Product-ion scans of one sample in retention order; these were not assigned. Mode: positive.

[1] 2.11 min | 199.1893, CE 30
strong (>30%): 199.1895
weak (<5%): 74.0966

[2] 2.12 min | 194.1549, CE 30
strong (>30%): 194.1546
medium (5-30%): 135.0446

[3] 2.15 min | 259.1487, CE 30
strong (>30%): 202.5696 87.6591

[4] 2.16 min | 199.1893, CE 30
strong (>30%): 199.1895
weak (<5%): 74.0967 100.0761

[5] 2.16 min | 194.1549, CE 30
strong (>30%): 194.1547
medium (5-30%): 135.0446
weak (<5%): 98.0604

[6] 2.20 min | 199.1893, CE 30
strong (>30%): 199.1895
weak (<5%): 74.0966

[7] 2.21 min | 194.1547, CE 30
strong (>30%): 194.1547
weak (<5%): 135.0447 98.0605

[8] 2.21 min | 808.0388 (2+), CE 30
strong (>30%): 104.1074 546.3552 487.2812
medium (5-30%): 146.9824 86.0967 547.3588 1069.7238 488.2839 341.3065

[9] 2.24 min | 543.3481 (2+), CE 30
strong (>30%): 104.1074 543.3463
medium (5-30%): 86.0968 506.3636 513.8096
weak (<5%): 341.3071 982.5782

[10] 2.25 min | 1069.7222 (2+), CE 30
strong (>30%): 104.1073 546.3549 487.2811 1069.7222
medium (5-30%): 86.0967 146.9822 341.3062

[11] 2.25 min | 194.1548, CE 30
strong (>30%): 194.1547
medium (5-30%): 135.0445
weak (<5%): 98.0604

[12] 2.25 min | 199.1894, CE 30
strong (>30%): 199.1894
weak (<5%): 74.0967

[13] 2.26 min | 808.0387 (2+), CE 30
strong (>30%): 104.1074 546.3548 487.2812
medium (5-30%): 146.9822 86.0967 547.3585 341.3059 488.2898 1069.7123 197.0198

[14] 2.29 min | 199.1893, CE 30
strong (>30%): 199.1895
weak (<5%): 74.0967 83.0858 100.0760

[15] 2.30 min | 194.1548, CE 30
strong (>30%): 194.1547
medium (5-30%): 135.0445
weak (<5%): 98.0602

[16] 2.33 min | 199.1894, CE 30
strong (>30%): 199.1894
weak (<5%): 74.0968

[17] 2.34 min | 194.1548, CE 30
strong (>30%): 194.1546
medium (5-30%): 135.0447
weak (<5%): 98.0602

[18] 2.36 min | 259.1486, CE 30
strong (>30%): 84.6102

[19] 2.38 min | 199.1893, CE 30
strong (>30%): 199.1895
weak (<5%): 74.0967 83.0856

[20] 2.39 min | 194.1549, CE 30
strong (>30%): 194.1547
medium (5-30%): 135.0444
weak (<5%): 98.0603

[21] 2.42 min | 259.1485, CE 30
strong (>30%): 202.5749 127.1421 102.5392 182.3349 98.5323 89.9743

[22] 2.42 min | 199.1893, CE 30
strong (>30%): 199.1895
weak (<5%): 74.0966

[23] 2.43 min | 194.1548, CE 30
strong (>30%): 194.1547
medium (5-30%): 135.0446
weak (<5%): 98.0605

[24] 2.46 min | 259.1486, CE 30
strong (>30%): 76.9045 237.0805 101.0784 225.8639

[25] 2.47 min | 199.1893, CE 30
strong (>30%): 199.1895
weak (<5%): 74.0967

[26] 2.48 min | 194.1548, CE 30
strong (>30%): 194.1547
medium (5-30%): 135.0445
weak (<5%): 98.0602

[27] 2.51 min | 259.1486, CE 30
strong (>30%): 202.5682 79.3836 112.8484 77.2874

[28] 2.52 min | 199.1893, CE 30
strong (>30%): 199.1894
weak (<5%): 74.0966 100.0761

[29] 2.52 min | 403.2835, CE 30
strong (>30%): 403.2832
weak (<5%): 174.8257 347.9498 249.0603 321.3778

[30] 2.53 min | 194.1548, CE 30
strong (>30%): 194.1546
weak (<5%): 135.0446 98.0603

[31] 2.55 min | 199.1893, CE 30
strong (>30%): 199.1895
weak (<5%): 74.0967

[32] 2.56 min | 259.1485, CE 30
strong (>30%): 125.0507 75.8230 130.1879 82.6636 71.0430

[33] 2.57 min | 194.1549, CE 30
strong (>30%): 194.1547
medium (5-30%): 135.0445
weak (<5%): 98.0603 104.0707

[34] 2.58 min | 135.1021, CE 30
strong (>30%): 73.0651

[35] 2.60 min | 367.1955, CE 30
strong (>30%): 367.1957
weak (<5%): 237.0814 244.1286

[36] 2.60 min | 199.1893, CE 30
strong (>30%): 199.1894
weak (<5%): 74.0966

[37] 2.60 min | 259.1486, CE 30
strong (>30%): 202.5669 178.4841 142.3883

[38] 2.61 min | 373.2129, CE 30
strong (>30%): 373.2130
weak (<5%): 281.1364 243.1117

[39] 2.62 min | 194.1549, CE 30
strong (>30%): 194.1547
medium (5-30%): 135.0446

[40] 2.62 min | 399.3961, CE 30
strong (>30%): 95.0856 75.8749 319.3046 151.1131 287.8234 102.1285 320.8519 96.0655 197.8870 109.1017

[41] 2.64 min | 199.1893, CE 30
strong (>30%): 199.1894
weak (<5%): 74.0968 83.0858

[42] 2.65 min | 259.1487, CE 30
strong (>30%): 201.0890 80.9491 205.9514 192.8338

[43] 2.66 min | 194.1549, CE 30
strong (>30%): 194.1547
weak (<5%): 135.0446 98.0602

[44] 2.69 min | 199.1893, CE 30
strong (>30%): 199.1895
weak (<5%): 74.0970

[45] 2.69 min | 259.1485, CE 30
strong (>30%): 161.4844 81.3688 71.7516

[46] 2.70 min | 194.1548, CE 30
strong (>30%): 194.1547
medium (5-30%): 135.0444
weak (<5%): 98.0601

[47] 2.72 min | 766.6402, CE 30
strong (>30%): 339.2899 471.5452 323.2340 351.2075

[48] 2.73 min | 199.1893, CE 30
strong (>30%): 199.1895
weak (<5%): 74.0966

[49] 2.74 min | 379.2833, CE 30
strong (>30%): 379.2834
weak (<5%): 129.9966

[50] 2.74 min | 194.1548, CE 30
strong (>30%): 194.1547
weak (<5%): 135.0446 104.0710 98.0602

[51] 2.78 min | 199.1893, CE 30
strong (>30%): 199.1894
weak (<5%): 74.0967 83.0858

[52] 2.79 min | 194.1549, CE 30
strong (>30%): 194.1547
weak (<5%): 135.0445 98.0604

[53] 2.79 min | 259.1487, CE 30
strong (>30%): 143.7523 202.5729 173.4659 88.9096 95.7439

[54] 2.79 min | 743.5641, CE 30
strong (>30%): 743.5623
weak (<5%): 405.2791 479.3161 147.9236 116.0911

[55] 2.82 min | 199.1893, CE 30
strong (>30%): 199.1894
weak (<5%): 74.0968

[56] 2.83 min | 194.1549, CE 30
strong (>30%): 194.1547
medium (5-30%): 135.0444
weak (<5%): 104.0708 98.0603

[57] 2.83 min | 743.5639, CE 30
strong (>30%): 743.5641
weak (<5%): 405.2808 479.3177 185.8816 198.1673

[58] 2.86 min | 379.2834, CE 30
strong (>30%): 379.2834

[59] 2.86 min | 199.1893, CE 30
strong (>30%): 199.1895
weak (<5%): 74.0966

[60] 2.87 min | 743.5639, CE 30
strong (>30%): 743.5640
weak (<5%): 479.3177 405.2798 185.8817

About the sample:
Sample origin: Homo sapiens
MS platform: Thermo Q Exactive Plus Orbitrap
Time: time point 12
Method: CSH, positive mode
Material: jejunum lumen supernatant
This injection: factor: Time point 12
Data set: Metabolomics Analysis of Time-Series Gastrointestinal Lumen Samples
